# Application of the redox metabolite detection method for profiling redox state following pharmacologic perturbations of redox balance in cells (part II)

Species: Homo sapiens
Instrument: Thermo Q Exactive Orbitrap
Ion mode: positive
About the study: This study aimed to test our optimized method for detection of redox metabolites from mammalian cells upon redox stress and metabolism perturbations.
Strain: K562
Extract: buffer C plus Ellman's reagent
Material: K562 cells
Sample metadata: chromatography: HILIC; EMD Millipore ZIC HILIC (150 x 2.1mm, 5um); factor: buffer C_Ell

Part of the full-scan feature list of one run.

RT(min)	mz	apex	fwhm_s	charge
1.64	77.982	1.3e6	9	-
1.64	725.529	1.2e6	17	-
1.64	538.518	1.2e6	15	-
1.64	80.134	1.2e6	9	-
1.68	808.554	1.6e8	13	1
1.68	822.533	4.4e7	13	1
1.68	791.528	4.2e7	13	1
1.68	792.559	1.3e7	13	1
1.68	822.570	9.8e6	13	1
1.68	391.283	9.1e6	11	1
1.68	794.538	8.9e6	13	1
1.68	820.590	8.5e6	15	1
1.68	775.533	7.0e6	13	1
1.68	773.517	6.9e6	11	1
1.68	447.346	6.8e6	11	1
1.68	787.497	6.1e6	11	1
1.68	838.527	5.7e6	11	1
1.68	84.507	5.2e6	9	-
1.68	89.839	5.1e6	13	-
1.68	429.335	5.1e6	11	1
1.68	443.314	4.6e6	11	1
1.68	89.837	4.4e6	13	-
1.68	768.586	3.4e6	17	1
1.68	225.184	3.4e6	11	-
1.68	794.601	3.4e6	21	-
1.68	832.583	3.3e6	15	-
1.68	777.510	3.0e6	13	1
1.68	805.506	2.5e6	11	-
1.68	89.951	2.5e6	11	-
1.68	766.570	2.4e6	21	1
1.68	89.949	2.3e6	11	-
1.68	769.486	1.9e6	15	-
1.68	149.023	1.7e6	17	-
1.68	610.182	1.6e6	9	-
1.68	773.480	1.5e6	11	-
1.68	785.481	1.5e6	11	-
1.68	757.521	1.5e6	11	-
1.68	549.341	1.4e6	11	-
1.68	618.126	1.3e6	9	3
1.68	778.542	1.3e6	11	1
